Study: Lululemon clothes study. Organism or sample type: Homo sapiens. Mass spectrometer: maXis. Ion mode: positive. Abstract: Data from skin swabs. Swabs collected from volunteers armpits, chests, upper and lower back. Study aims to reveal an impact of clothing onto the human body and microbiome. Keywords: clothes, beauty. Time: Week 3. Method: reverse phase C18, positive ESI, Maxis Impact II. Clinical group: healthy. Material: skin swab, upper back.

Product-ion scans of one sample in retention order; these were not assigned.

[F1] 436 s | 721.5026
721.5056 (100), 718.3702 (7), 444.0754 (6), 623.0379 (6), 717.5322 (5), 535.4290 (5), 184.0739 (5), 533.2239 (5), 309.1780 (5), 515.2548 (5), 703.5502 (5), 322.8386 (5), 717.5858 (4), 97.1020 (4), 510.3348 (4), 564.0587 (4), 694.3944 (4), 295.9805 (4), 706.3262 (4), 292.0978 (4), 377.3021 (4), 486.2072 (4), 655.5887 (4), 676.9774 (4), 403.2406 (3), 713.7500 (3), 717.3682 (3), 301.8474 (3), 543.8578 (3), 719.5504 (3), 663.4698 (2), 693.9536 (1)

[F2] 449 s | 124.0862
124.0854 (100), 93.9568 (35)

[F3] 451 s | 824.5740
824.5766 (100), 159.1327 (34), 173.1526 (31), 241.0255 (29), 133.0865 (28), 284.8301 (25), 358.1412 (24), 493.3565 (23), 584.7297 (23), 430.8764 (22), 738.4183 (22), 441.2519 (20), 703.5036 (20), 820.5900 (18), 494.7021 (16), 544.2301 (16), 665.6577 (16), 426.3083 (14), 810.9149 (13), 819.6147 (12), 744.5461 (9), 208.0810 (6)

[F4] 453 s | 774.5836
774.5919 (100), 677.4832 (43), 131.0747 (27), 133.0937 (26), 161.1184 (26), 281.2448 (24), 265.1667 (23), 177.1189 (22), 371.2384 (22), 581.6180 (20), 678.4940 (20), 178.1194 (19), 297.1812 (16), 329.1312 (16), 263.1082 (14), 289.2597 (14), 771.4879 (14), 184.0714 (13), 547.3099 (13), 449.7383 (13), 429.9219 (12), 548.3353 (12), 754.9227 (12), 758.5818 (12), 738.6454 (11), 695.6761 (10), 521.3215 (9), 757.4801 (8), 679.5091 (7), 211.9482 (4)

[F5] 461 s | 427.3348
427.3405 (100), 427.2874 (5), 426.2305 (5), 427.2302 (4), 427.1520 (3), 427.7490 (2)

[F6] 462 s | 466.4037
449.3860 (100), 133.0866 (75), 239.1497 (39), 242.8503 (24), 267.9861 (23), 449.4530 (23), 89.0596 (20), 450.3860 (19), 177.1112 (17), 466.4100 (16), 462.7936 (15), 262.2436 (11), 449.7263 (10), 448.0723 (8), 395.9962 (6)

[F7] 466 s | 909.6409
909.6501 (100), 225.0460 (6), 238.0141 (6), 906.6891 (5), 191.1604 (5), 905.1285 (5), 173.1445 (5), 407.2979 (5), 173.1629 (4), 429.2612 (4), 906.7468 (4), 888.6975 (4), 849.0588 (4), 117.0849 (4), 291.1899 (4), 884.6947 (3), 519.2588 (3), 639.4995 (3), 905.7078 (3), 564.3710 (3), 591.3354 (3), 471.7379 (3), 619.3503 (3), 662.4651 (3), 904.6492 (3), 906.8728 (3), 907.7726 (3), 621.3839 (3), 873.6409 (3), 577.3989 (2), 656.8592 (2), 906.6029 (2), 907.7213 (2), 906.8248 (2)

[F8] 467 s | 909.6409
909.6500 (100), 117.0911 (8), 173.1538 (7), 906.6849 (6), 905.7057 (5), 174.1367 (5), 231.2042 (4), 465.3241 (4), 517.0335 (3), 103.1027 (3), 233.2030 (3), 176.1475 (3), 233.1773 (3), 408.2996 (3), 621.4213 (3), 295.1558 (3), 452.6741 (3), 907.6957 (3), 425.0551 (3), 890.6228 (3), 175.1313 (3), 205.1070 (3), 675.4609 (3), 174.1538 (3), 291.2142 (3), 718.5152 (3), 897.7032 (3), 679.4521 (2), 809.5714 (2), 523.4016 (2), 904.6979 (2), 907.3174 (2), 602.4338 (2), 604.5081 (2), 716.5308 (2), 906.7776 (2)

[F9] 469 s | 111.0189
101.0125 (100), 100.0171 (98), 88.0102 (88), 92.9481 (83), 79.0019 (78), 98.9694 (71), 97.0100 (66), 84.9436 (59), 98.9476 (17)

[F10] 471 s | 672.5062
672.5081 (100), 670.9641 (82), 75.0695 (24), 670.5436 (21), 474.6544 (21), 191.0204 (19), 408.3002 (19), 670.4439 (18), 115.1111 (18), 327.1872 (17), 594.3625 (17), 670.2909 (17), 261.9954 (16), 337.1683 (16), 309.2804 (15), 486.2305 (15), 488.1030 (15), 574.4705 (12), 262.1308 (11), 280.7478 (11), 261.3124 (10), 652.5499 (8)

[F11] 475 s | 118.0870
118.0841 (100), 103.0641 (31), 98.9831 (16)

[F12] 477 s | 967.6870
967.6919 (100), 964.7246 (10), 922.0053 (5), 487.3581 (5), 115.1065 (4), 291.2134 (4), 962.7611 (4), 963.7395 (4), 173.1547 (4), 950.7065 (4), 540.5141 (4), 575.3043 (4), 727.4509 (4), 738.4981 (3), 794.5172 (3), 529.5098 (3), 679.4664 (3), 966.1008 (3), 444.3018 (3), 250.2099 (3), 709.2291 (3), 933.4634 (3), 961.3343 (3), 962.7179 (3), 963.8181 (3), 365.2951 (2), 796.4999 (2), 947.7001 (2), 963.6388 (2), 953.8842 (2), 964.2694 (2), 507.5310 (2), 737.4485 (2)

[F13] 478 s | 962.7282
962.7321 (100), 173.1543 (41), 115.1150 (33), 170.0894 (21), 930.6484 (20), 737.5157 (18), 175.1311 (17), 805.4275 (17), 173.1916 (14), 231.1845 (14), 960.9391 (14), 427.7602 (14), 573.3094 (14), 845.7652 (14), 961.1738 (14), 289.2287 (13), 471.2834 (13), 373.1357 (11), 960.7169 (11), 405.1381 (10), 398.2729 (10), 603.3764 (9), 350.2661 (7), 918.3385 (7), 170.1804 (6), 231.2178 (6), 749.8304 (3)

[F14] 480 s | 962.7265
962.7357 (100), 231.1975 (23), 285.2971 (22), 116.1174 (21), 943.6722 (21), 115.1110 (19), 960.1695 (19), 357.1997 (19), 308.2512 (18), 117.0937 (16), 310.2263 (16), 384.7545 (16), 615.0811 (15), 946.7151 (14), 173.1567 (14), 348.2868 (14), 425.3344 (14), 922.0131 (14), 590.7357 (13), 922.0736 (12), 797.0805 (11), 921.9224 (9), 309.2239 (8), 566.9435 (7), 895.6460 (6)

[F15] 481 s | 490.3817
328.7845 (100), 480.4156 (85), 81.0307 (70), 387.2821 (64), 173.1473 (57), 324.9321 (57), 471.0293 (57), 429.2946 (55), 115.1108 (53), 270.3251 (53), 233.0935 (51), 488.4367 (49), 231.2032 (47), 370.2664 (45), 115.0725 (43), 217.1403 (43), 443.7193 (43), 447.1574 (43), 411.3152 (40), 268.3151 (38), 307.2485 (38), 135.1019 (23), 263.1050 (13)

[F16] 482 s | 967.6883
967.6953 (100), 863.2420 (16), 262.8304 (16), 730.5005 (14), 285.8185 (12), 570.7144 (12), 780.7026 (12), 965.7183 (12), 958.6268 (11), 633.0447 (10), 949.6642 (10), 184.8801 (10), 233.1755 (9), 261.0706 (9), 963.7266 (9), 965.0686 (9), 543.9604 (8), 922.0489 (8), 931.6584 (8), 962.7377 (8), 720.9511 (7), 895.1747 (7), 647.2787 (7), 527.3772 (5), 775.8192 (3)

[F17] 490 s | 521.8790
173.1516 (100), 115.1120 (71), 81.0306 (34), 513.8665 (31), 298.3442 (23), 447.2978 (19), 251.1863 (18), 290.2254 (16), 372.2554 (16), 389.2490 (16), 237.2158 (16), 299.3407 (15), 118.0933 (14), 174.1574 (14), 190.8905 (14), 214.1599 (14), 369.2874 (14), 191.1630 (13), 307.2480 (13), 387.2616 (13), 231.1967 (13), 233.1783 (13), 272.0201 (13), 301.2203 (13), 465.3320 (13), 505.3173 (13), 117.0870 (12), 489.3210 (12), 272.3256 (12), 429.2834 (12)

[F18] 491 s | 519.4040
173.1525 (100), 115.1142 (98), 298.3411 (91), 175.1286 (77), 191.1666 (70), 231.1964 (70), 510.8869 (68), 81.0350 (67), 190.8878 (63), 199.0178 (61), 243.1756 (60), 272.7038 (58), 487.3281 (58), 81.0468 (56), 113.1366 (54), 117.0902 (54), 271.3309 (54), 270.3247 (53), 387.2738 (53), 347.2948 (51), 495.1623 (51), 174.1560 (49), 311.2334 (49), 251.1875 (47), 513.4031 (47), 157.1216 (46), 504.3600 (42), 405.1784 (40), 407.3001 (40), 289.2391 (35), 503.3095 (33)

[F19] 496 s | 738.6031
145.1216 (100), 738.6074 (42), 289.2372 (35), 721.5884 (12), 361.2962 (12), 577.4635 (12), 217.1789 (11), 290.2432 (10), 433.3553 (9), 723.5516 (8), 464.6794 (7), 722.5886 (7), 293.6997 (7), 581.4109 (7), 734.1970 (7), 505.4191 (6), 723.6171 (6), 434.7413 (6), 683.6104 (6), 668.3004 (6), 725.5779 (6), 265.9582 (6), 506.4122 (6), 649.4892 (6), 146.1155 (5), 218.1830 (5), 619.9647 (5), 723.6031 (5), 433.3033 (5), 721.4960 (5), 718.0233 (4), 650.5250 (4), 721.8812 (4), 233.1753 (4), 433.4218 (4), 435.3269 (4)

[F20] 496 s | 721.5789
145.1213 (100), 146.1265 (35), 433.3223 (30), 99.0822 (29), 217.1827 (28), 191.1245 (27), 371.2380 (27), 361.2908 (23), 175.1259 (22), 217.1546 (22), 446.7316 (22), 505.3158 (22), 563.3777 (22), 289.2358 (21), 429.3188 (21), 190.9016 (20), 642.4335 (19), 434.3469 (18), 489.3255 (18), 561.3659 (18), 104.9937 (17), 679.4668 (17), 453.7291 (16), 603.4159 (15), 421.2325 (14), 581.3917 (14), 621.4135 (14), 578.6147 (12), 505.2726 (12), 657.4920 (9), 357.0411 (5)

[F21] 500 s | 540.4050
173.1541 (100), 115.1125 (56), 289.2451 (50), 231.1984 (46), 272.1981 (34), 371.2413 (32), 407.2985 (30), 233.1715 (28), 366.2863 (28), 482.7496 (28), 290.2410 (26), 365.2960 (26), 291.2204 (25), 407.3427 (25), 101.0946 (24), 81.0451 (24), 349.2530 (24), 115.0694 (23), 174.1573 (23), 200.9981 (23), 231.1669 (23), 447.3345 (23), 284.2756 (22), 117.0905 (21), 249.2003 (21), 175.1335 (20), 425.3058 (20), 427.3001 (20), 430.2981 (20), 463.3719 (20), 301.3258 (20), 367.2627 (20), 485.3434 (20), 173.0950 (19), 176.1397 (19), 234.1839 (19)

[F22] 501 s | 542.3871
115.1115 (100), 173.1526 (85), 117.0917 (73), 175.1337 (48), 233.1742 (47), 214.1553 (41), 231.1936 (37), 101.1005 (28), 291.2210 (25), 116.1126 (21), 388.2796 (20), 249.2074 (18), 371.2504 (18), 307.2469 (17), 248.1011 (16), 389.2520 (16), 369.2572 (15), 117.1217 (15), 115.1323 (14), 177.1295 (14), 99.0823 (14), 204.1583 (14), 273.7147 (14), 176.1329 (14), 388.2468 (14), 487.3294 (14), 81.0343 (13), 251.1816 (13), 311.2127 (13), 174.1569 (12), 232.0700 (11), 309.2519 (11), 135.1043 (11), 349.2873 (11), 429.2818 (11), 465.3413 (11)

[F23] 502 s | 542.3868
173.1540 (100), 115.1122 (51), 117.0915 (37), 233.1761 (33), 243.1762 (23), 175.1353 (21), 81.0290 (19), 231.1942 (14), 487.3214 (14), 116.9645 (13), 251.1899 (13), 291.7344 (13), 189.1451 (12), 327.2231 (12), 424.3250 (12), 359.2467 (12), 427.3280 (12), 313.1976 (11), 487.3551 (11), 174.1552 (11), 214.1634 (11), 249.2019 (11), 429.2900 (11), 347.2770 (10), 485.3441 (10), 289.2267 (10), 291.1803 (10), 407.2986 (10), 521.3721 (10), 349.2950 (9), 406.3547 (9), 540.4231 (9)

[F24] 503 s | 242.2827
242.2861 (100), 125.9660 (16)

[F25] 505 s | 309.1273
309.1279 (100), 291.1659 (16)

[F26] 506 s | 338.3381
258.8708 (100), 279.9034 (100), 291.9514 (91), 95.0873 (75), 321.3195 (75), 142.1209 (66), 241.2354 (62), 105.8771 (19)

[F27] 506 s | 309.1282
309.1305 (100), 211.1022 (19), 102.0698 (16)

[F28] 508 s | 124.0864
124.0868 (100), 123.0934 (17), 124.4239 (8)

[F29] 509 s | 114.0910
114.0907 (100)

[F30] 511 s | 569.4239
173.1533 (100), 117.0921 (70), 115.1114 (69), 175.1312 (45), 174.1575 (41), 231.1924 (36), 407.2936 (31), 429.2761 (29), 101.0959 (24), 289.2282 (24), 465.3340 (21), 185.1324 (20), 545.3761 (19), 99.0802 (19), 233.2148 (19), 249.2002 (18), 291.2141 (18), 405.3146 (17), 523.3690 (17), 81.0315 (17), 176.1426 (16), 262.2074 (16), 115.0755 (16), 116.1147 (16), 173.1114 (16), 290.2220 (16), 311.2190 (16), 118.0934 (15), 159.1299 (15), 310.2679 (15), 310.3030 (15), 482.3693 (15), 232.2184 (15), 191.1589 (14), 232.1868 (14), 283.2934 (14)
